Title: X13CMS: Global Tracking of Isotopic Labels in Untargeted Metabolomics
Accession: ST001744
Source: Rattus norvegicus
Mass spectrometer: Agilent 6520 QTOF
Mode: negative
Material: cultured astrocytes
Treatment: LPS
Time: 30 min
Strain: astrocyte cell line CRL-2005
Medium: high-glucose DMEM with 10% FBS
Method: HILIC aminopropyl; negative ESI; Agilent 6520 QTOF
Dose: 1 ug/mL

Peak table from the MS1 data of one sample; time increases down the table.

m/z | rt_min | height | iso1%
1207.987 | 17.12 | 2.6e3 | -
858.496 | 17.12 | 2.6e3 | -
808.967 | 17.14 | 2.8e3 | -
1254.478 | 17.14 | 2.6e3 | -
745.016 | 17.14 | 2.6e3 | -
389.118 | 17.15 | 5.1e3 | -
967.482 | 17.15 | 3.4e3 | 118
969.486 | 17.15 | 2.8e3 | -
1336.971 | 17.15 | 2.7e3 | -
1107.988 | 17.15 | 2.6e3 | -
288.012 | 17.17 | 9.7e3 | -
844.476 | 17.17 | 3.3e3 | -
915.993 | 17.17 | 3.2e3 | -
940.493 | 17.17 | 2.7e3 | -
1061.967 | 17.17 | 2.6e3 | -
1406.959 | 17.17 | 2.6e3 | -
890.966 | 17.17 | 2.4e3 | -
427.979 | 17.18 | 4.6e3 | -
774.502 | 17.18 | 3.2e3 | -
1370.972 | 17.18 | 2.7e3 | -
1119.958 | 17.18 | 2.7e3 | -
996.470 | 17.18 | 2.5e3 | -
1446.936 | 17.18 | 2.4e3 | -
1279.973 | 17.18 | 2.4e3 | -
1325.965 | 17.18 | 2.4e3 | -
494.184 | 17.18 | 2.4e3 | -
879.512 | 17.20 | 3.6e3 | -
412.181 | 17.20 | 3.0e3 | -
815.978 | 17.20 | 2.4e3 | -
449.052 | 17.20 | 2.4e3 | -
885.983 | 17.21 | 4.2e3 | -
881.005 | 17.21 | 3.5e3 | -
961.510 | 17.21 | 3.0e3 | -
1022.010 | 17.21 | 2.9e3 | -
1270.946 | 17.21 | 2.7e3 | -
757.980 | 17.21 | 2.7e3 | -
1428.957 | 17.21 | 2.7e3 | -
1284.957 | 17.21 | 2.6e3 | -
1335.941 | 17.23 | 3.0e3 | -
1435.943 | 17.23 | 2.7e3 | -
1189.968 | 17.23 | 2.7e3 | -
365.264 | 17.23 | 2.4e3 | -
1404.944 | 17.23 | 2.4e3 | -
1271.966 | 17.25 | 2.9e3 | -
1199.953 | 17.25 | 2.7e3 | -
1285.979 | 17.25 | 2.7e3 | -
1447.944 | 17.25 | 2.6e3 | -
745.003 | 17.25 | 2.6e3 | -
1218.941 | 17.25 | 2.4e3 | -
1048.473 | 17.25 | 2.4e3 | -
591.980 | 17.26 | 4.6e3 | -
732.975 | 17.26 | 3.1e3 | -
1288.977 | 17.26 | 3.0e3 | -
785.985 | 17.26 | 3.0e3 | -
1090.961 | 17.26 | 2.9e3 | -
997.977 | 17.26 | 2.6e3 | -
1475.925 | 17.26 | 2.4e3 | -
839.982 | 17.26 | 2.4e3 | -
1025.998 | 17.28 | 3.6e3 | -
1416.951 | 17.28 | 2.6e3 | -
1183.485 | 17.28 | 2.5e3 | -
1054.946 | 17.28 | 2.5e3 | -
1388.946 | 17.28 | 2.5e3 | -
1382.938 | 17.28 | 2.4e3 | -
1044.976 | 17.28 | 2.4e3 | -
1044.009 | 17.29 | 3.4e3 | -
1322.969 | 17.29 | 3.3e3 | -
962.986 | 17.29 | 2.9e3 | -
1300.947 | 17.29 | 2.8e3 | -
774.484 | 17.29 | 2.8e3 | -
755.992 | 17.31 | 7.5e3 | -
1006.974 | 17.31 | 4.6e3 | -
509.983 | 17.31 | 4.5e3 | -
744.019 | 17.31 | 4.2e3 | -
1323.938 | 17.31 | 3.3e3 | -
345.980 | 17.31 | 2.7e3 | -
1107.966 | 17.31 | 2.7e3 | -
1352.925 | 17.31 | 2.6e3 | -
1089.472 | 17.31 | 2.5e3 | -
1434.928 | 17.31 | 2.5e3 | -
1487.938 | 17.31 | 2.5e3 | -
1201.458 | 17.31 | 2.4e3 | -
702.984 | 17.32 | 2.5e3 | -
1253.948 | 17.34 | 3.6e3 | -
833.980 | 17.34 | 3.0e3 | -
1277.960 | 17.34 | 2.8e3 | -
247.039 | 17.34 | 2.4e3 | -
1310.924 | 17.34 | 2.4e3 | -
181.965 | 17.36 | 6.8e3 | -
803.980 | 17.36 | 3.6e3 | -
1324.967 | 17.36 | 3.2e3 | -
1131.965 | 17.36 | 2.6e3 | -
1048.467 | 17.36 | 2.5e3 | -
1435.928 | 17.36 | 2.5e3 | -
673.981 | 17.37 | 6.1e3 | -
926.972 | 17.37 | 3.6e3 | -
1165.980 | 17.37 | 3.0e3 | -
884.465 | 17.37 | 2.8e3 | -
657.995 | 17.37 | 2.7e3 | -
1023.961 | 17.37 | 2.5e3 | -
920.994 | 17.37 | 2.5e3 | -
1247.960 | 17.37 | 2.4e3 | -
813.984 | 17.39 | 6.5e3 | -
1025.984 | 17.39 | 3.2e3 | -
1311.915 | 17.39 | 3.0e3 | -
815.965 | 17.39 | 2.8e3 | -
915.978 | 17.39 | 2.7e3 | -
961.501 | 17.39 | 2.6e3 | -
1201.953 | 17.39 | 2.5e3 | -
1228.932 | 17.39 | 2.5e3 | -
832.456 | 17.39 | 2.5e3 | -
1377.945 | 17.39 | 2.4e3 | -
183.962 | 17.40 | 3.0e3 | -
1447.912 | 17.40 | 2.5e3 | -
263.064 | 17.42 | 3.5e3 | -
1265.964 | 17.42 | 3.2e3 | 84
751.986 | 17.42 | 2.9e3 | -
966.466 | 17.42 | 2.8e3 | -
1353.924 | 17.42 | 2.8e3 | -
1298.927 | 17.42 | 2.7e3 | -
1393.932 | 17.42 | 2.6e3 | -
1257.938 | 17.42 | 2.4e3 | -
1206.978 | 17.43 | 3.1e3 | -
1406.933 | 17.43 | 2.7e3 | -
1404.929 | 17.43 | 2.4e3 | -
1283.930 | 17.45 | 2.8e3 | -
814.985 | 17.46 | 5.2e3 | 53
1007.972 | 17.46 | 4.9e3 | -
1241.960 | 17.46 | 4.0e3 | -
1088.976 | 17.46 | 3.8e3 | -
776.033 | 17.46 | 3.7e3 | -
858.011 | 17.46 | 3.1e3 | -
1119.933 | 17.46 | 2.8e3 | -
1119.449 | 17.46 | 2.5e3 | -
839.980 | 17.46 | 2.4e3 | -
1282.954 | 17.48 | 3.5e3 | -
1271.923 | 17.48 | 3.3e3 | 72
1199.939 | 17.48 | 3.0e3 | -
1364.944 | 17.48 | 2.9e3 | -
784.985 | 17.50 | 4.8e3 | -
345.981 | 17.50 | 2.5e3 | -
1370.931 | 17.50 | 2.5e3 | -
1258.920 | 17.50 | 2.4e3 | -
744.007 | 17.51 | 3.4e3 | -
1107.946 | 17.51 | 3.1e3 | -
1405.965 | 17.51 | 3.0e3 | -
1189.928 | 17.51 | 2.7e3 | -
1301.907 | 17.51 | 2.6e3 | -
1328.889 | 17.51 | 2.5e3 | -
998.955 | 17.51 | 2.4e3 | -
884.965 | 17.53 | 5.8e3 | -
801.967 | 17.53 | 5.0e3 | -
1089.975 | 17.53 | 4.2e3 | -
1035.943 | 17.53 | 3.6e3 | -
1008.958 | 17.53 | 3.2e3 | -
1211.950 | 17.53 | 3.0e3 | -
1312.927 | 17.53 | 2.9e3 | -
1329.917 | 17.53 | 2.5e3 | -
427.017 | 17.54 | 9.0e3 | -
966.971 | 17.54 | 5.1e3 | -
1036.946 | 17.54 | 4.4e3 | -
1240.966 | 17.56 | 3.8e3 | -
751.977 | 17.56 | 2.8e3 | -
1112.955 | 17.56 | 2.8e3 | 87
925.464 | 17.56 | 2.7e3 | -
985.969 | 17.56 | 2.6e3 | -
1048.973 | 17.57 | 4.5e3 | -
1159.951 | 17.57 | 4.5e3 | -
1142.961 | 17.57 | 3.2e3 | -
1201.927 | 17.57 | 2.9e3 | -
1187.932 | 17.57 | 2.8e3 | -
1076.955 | 17.59 | 6.6e3 | -
1229.927 | 17.59 | 3.6e3 | -
844.971 | 17.59 | 3.6e3 | -
1347.928 | 17.59 | 2.4e3 | -
856.989 | 17.61 | 9.7e3 | -
965.982 | 17.61 | 4.8e3 | -
1158.962 | 17.61 | 4.6e3 | -
1118.946 | 17.61 | 3.6e3 | -
732.964 | 17.61 | 3.3e3 | -
1083.966 | 17.61 | 2.9e3 | -
1340.892 | 17.61 | 2.7e3 | -
1064.929 | 17.61 | 2.7e3 | -
990.983 | 17.61 | 2.6e3 | -
211.062 | 17.61 | 2.5e3 | -
924.972 | 17.62 | 5.2e3 | -
1148.952 | 17.62 | 3.2e3 | -
1107.919 | 17.62 | 3.1e3 | -
1281.917 | 17.62 | 2.9e3 | -
1043.992 | 17.62 | 2.6e3 | -
352.162 | 17.62 | 2.6e3 | -
1334.930 | 17.62 | 2.6e3 | -
1381.894 | 17.62 | 2.5e3 | -
1306.922 | 17.62 | 2.4e3 | -
859.942 | 17.62 | 2.4e3 | -
843.963 | 17.64 | 6.0e3 | -
954.941 | 17.64 | 5.3e3 | -
1077.950 | 17.64 | 5.2e3 | -
1218.906 | 17.64 | 3.8e3 | 63
776.013 | 17.64 | 3.4e3 | -
773.482 | 17.64 | 3.1e3 | -
1288.905 | 17.64 | 3.0e3 | -
1117.943 | 17.64 | 3.0e3 | -
1187.919 | 17.64 | 2.5e3 | -
1184.950 | 17.64 | 2.4e3 | -
1023.934 | 17.65 | 2.8e3 | -
1283.912 | 17.65 | 2.7e3 | -
938.990 | 17.67 | 7.2e3 | -
802.960 | 17.67 | 5.9e3 | -
925.968 | 17.67 | 5.7e3 | -
1160.955 | 17.67 | 4.2e3 | -
1270.924 | 17.67 | 3.2e3 | -
591.022 | 17.67 | 2.9e3 | -
997.942 | 17.67 | 2.9e3 | -
1037.452 | 17.67 | 2.8e3 | -
1464.905 | 17.67 | 2.7e3 | -
803.467 | 17.67 | 2.7e3 | -
1316.882 | 17.67 | 2.6e3 | -
1265.946 | 17.67 | 2.5e3 | -
283.977 | 17.67 | 2.4e3 | -
994.949 | 17.68 | 8.9e3 | -
731.978 | 17.68 | 4.6e3 | -
1106.922 | 17.68 | 3.9e3 | -
1200.941 | 17.68 | 3.5e3 | -
719.961 | 17.68 | 3.5e3 | -
1183.954 | 17.68 | 2.9e3 | -
903.972 | 17.68 | 2.7e3 | -
494.186 | 17.68 | 2.7e3 | -
1219.898 | 17.68 | 2.5e3 | -
883.980 | 17.70 | 5.7e3 | -
1037.938 | 17.70 | 3.5e3 | -
1188.922 | 17.70 | 3.2e3 | -
1382.904 | 17.70 | 2.8e3 | -
1324.922 | 17.70 | 2.8e3 | -
843.463 | 17.70 | 2.8e3 | -
1170.939 | 17.70 | 2.7e3 | -
424.931 | 17.70 | 2.7e3 | -
1289.899 | 17.70 | 2.5e3 | -
953.942 | 17.71 | 3.8e3 | -
1101.967 | 17.71 | 3.7e3 | -
1147.926 | 17.71 | 3.2e3 | -
955.445 | 17.71 | 2.8e3 | -
942.924 | 17.73 | 4.3e3 | 82
1216.920 | 17.73 | 3.0e3 | -
1264.944 | 17.73 | 2.9e3 | -
1025.428 | 17.73 | 2.8e3 | -
1177.908 | 17.73 | 2.7e3 | -
773.469 | 17.73 | 2.6e3 | -
871.942 | 17.75 | 4.3e3 | -
866.993 | 17.75 | 4.1e3 | -
941.930 | 17.75 | 2.9e3 | -
1078.452 | 17.75 | 2.7e3 | 205
773.990 | 17.76 | 1.1e4 | -
872.940 | 17.76 | 5.5e3 | -
842.967 | 17.76 | 5.2e3 | -
1206.914 | 17.76 | 3.1e3 | 82
1246.885 | 17.76 | 2.9e3 | 101
1341.889 | 17.76 | 2.9e3 | -
832.442 | 17.76 | 2.9e3 | -
1088.940 | 17.76 | 2.7e3 | -
1137.901 | 17.76 | 2.7e3 | -
1298.901 | 17.76 | 2.6e3 | 120
978.475 | 17.76 | 2.6e3 | -
897.471 | 17.76 | 2.4e3 | -
826.978 | 17.76 | 2.4e3 | -
1148.939 | 17.78 | 3.1e3 | -
916.938 | 17.78 | 2.7e3 | -
1216.895 | 17.78 | 2.7e3 | 113
996.943 | 17.79 | 7.2e3 | -
995.947 | 17.79 | 5.8e3 | -
779.992 | 17.79 | 4.1e3 | -
821.977 | 17.79 | 3.1e3 | -
702.960 | 17.79 | 2.7e3 | -
1257.887 | 17.79 | 2.6e3 | 121
1083.926 | 17.79 | 2.6e3 | -
1177.886 | 17.79 | 2.5e3 | -
1277.887 | 17.79 | 2.4e3 | -
1324.892 | 17.79 | 2.4e3 | -
611.987 | 17.81 | 5.0e3 | -
983.923 | 17.81 | 4.4e3 | -
873.936 | 17.81 | 3.7e3 | -
1065.924 | 17.81 | 3.7e3 | -
1134.919 | 17.81 | 3.3e3 | -
1094.898 | 17.81 | 3.2e3 | -
880.977 | 17.81 | 3.1e3 | -
1272.898 | 17.81 | 2.9e3 | -
1176.900 | 17.81 | 2.8e3 | -
1282.898 | 17.81 | 2.7e3 | -
1028.880 | 17.81 | 2.6e3 | -
527.988 | 17.82 | 1.3e4 | -
861.920 | 17.82 | 3.7e3 | -
1012.899 | 17.82 | 3.3e3 | -
678.948 | 17.82 | 2.7e3 | -
1165.904 | 17.82 | 2.6e3 | -
1008.933 | 17.82 | 2.5e3 | -
762.457 | 17.82 | 2.5e3 | -
970.908 | 17.84 | 5.5e3 | -
1054.902 | 17.84 | 5.4e3 | -
760.959 | 17.84 | 5.3e3 | -
1053.906 | 17.84 | 4.0e3 | -
834.948 | 17.84 | 3.0e3 | -
996.448 | 17.84 | 2.9e3 | -
1265.902 | 17.84 | 2.6e3 | -
1044.942 | 17.84 | 2.4e3 | -
609.990 | 17.86 | 1.2e4 | -
913.947 | 17.86 | 7.2e3 | -
790.936 | 17.86 | 5.8e3 | -
955.938 | 17.86 | 3.8e3 | -
775.999 | 17.86 | 3.5e3 | -
720.955 | 17.86 | 3.4e3 | -
1194.879 | 17.86 | 3.4e3 | -
1095.899 | 17.86 | 3.3e3 | -
873.444 | 17.86 | 3.0e3 | -
1083.899 | 17.86 | 2.7e3 | -
1323.902 | 17.86 | 2.5e3 | -
1024.923 | 17.87 | 4.0e3 | 86
848.899 | 17.87 | 3.9e3 | -
707.934 | 17.87 | 3.0e3 | -
777.926 | 17.87 | 3.0e3 | -
620.869 | 17.87 | 3.0e3 | -
962.953 | 17.87 | 2.7e3 | -
1358.861 | 17.87 | 2.6e3 | -
902.422 | 17.87 | 2.6e3 | -
791.441 | 17.87 | 2.6e3 | -
761.959 | 17.89 | 4.6e3 | -
859.926 | 17.89 | 3.4e3 | -
1440.854 | 17.89 | 2.6e3 | -
1260.874 | 17.89 | 2.4e3 | -
914.944 | 17.90 | 9.3e3 | 35
930.900 | 17.90 | 4.0e3 | -
791.928 | 17.90 | 3.5e3 | -
900.923 | 17.90 | 3.1e3 | -
1246.867 | 17.90 | 3.0e3 | -
1082.886 | 17.90 | 2.8e3 | -
1277.861 | 17.90 | 2.6e3 | -
984.427 | 17.90 | 2.6e3 | -
1205.884 | 17.90 | 2.6e3 | -
1102.939 | 17.90 | 2.4e3 | -
1275.872 | 17.90 | 2.4e3 | -
912.947 | 17.92 | 1.3e4 | -
832.944 | 17.92 | 1.2e4 | 31
1052.908 | 17.92 | 4.1e3 | -
842.946 | 17.92 | 4.1e3 | -
708.933 | 17.92 | 3.3e3 | -
961.986 | 17.92 | 3.3e3 | -
918.882 | 17.92 | 3.1e3 | -
1182.933 | 17.92 | 3.0e3 | -
1240.906 | 17.92 | 2.8e3 | 93
1041.884 | 17.92 | 2.8e3 | -
982.923 | 17.92 | 2.8e3 | -
857.978 | 17.92 | 2.7e3 | -
861.424 | 17.92 | 2.6e3 | -
1298.878 | 17.92 | 2.5e3 | -
1110.859 | 17.92 | 2.5e3 | -
903.963 | 17.92 | 2.5e3 | -
901.921 | 17.93 | 4.8e3 | -
1288.873 | 17.93 | 2.7e3 | -
778.924 | 17.95 | 4.9e3 | 48
971.906 | 17.95 | 4.1e3 | -
924.940 | 17.95 | 3.6e3 | -
1135.905 | 17.95 | 3.6e3 | -
1000.878 | 17.95 | 3.1e3 | 96
818.922 | 17.95 | 3.0e3 | -
914.448 | 17.95 | 3.0e3 | -
696.919 | 17.95 | 3.0e3 | -
821.959 | 17.95 | 2.7e3 | -
1234.861 | 17.95 | 2.5e3 | -
701.012 | 17.95 | 2.4e3 | -
1329.864 | 17.95 | 2.4e3 | 98
972.902 | 17.96 | 6.7e3 | 46
860.923 | 17.96 | 4.6e3 | -
789.938 | 17.96 | 4.3e3 | -
779.919 | 17.96 | 3.6e3 | -
1013.899 | 17.96 | 3.3e3 | -
1276.864 | 17.96 | 3.2e3 | -
1124.927 | 17.96 | 3.1e3 | -
1134.895 | 17.96 | 3.0e3 | -
1147.900 | 17.96 | 2.8e3 | -
1101.930 | 17.96 | 2.6e3 | -
1236.869 | 17.96 | 2.6e3 | -
1136.904 | 17.98 | 4.2e3 | -
1112.861 | 17.98 | 4.0e3 | -
931.897 | 17.98 | 3.8e3 | 62
587.964 | 17.98 | 3.5e3 | -
739.973 | 17.98 | 2.8e3 | -
1028.862 | 17.98 | 2.8e3 | -
1176.882 | 17.98 | 2.6e3 | -
1195.860 | 17.98 | 2.5e3 | 86
889.911 | 18.00 | 4.8e3 | -
751.962 | 18.00 | 4.0e3 | -
895.954 | 18.00 | 3.3e3 | -
896.953 | 18.00 | 3.1e3 | -
1036.920 | 18.00 | 3.1e3 | -
1165.875 | 18.00 | 2.7e3 | -
1223.846 | 18.00 | 2.6e3 | -
1111.870 | 18.00 | 2.6e3 | -
588.940 | 18.01 | 4.2e3 | -
1055.903 | 18.01 | 2.9e3 | -
736.915 | 18.01 | 2.8e3 | -
1252.835 | 18.01 | 2.6e3 | -
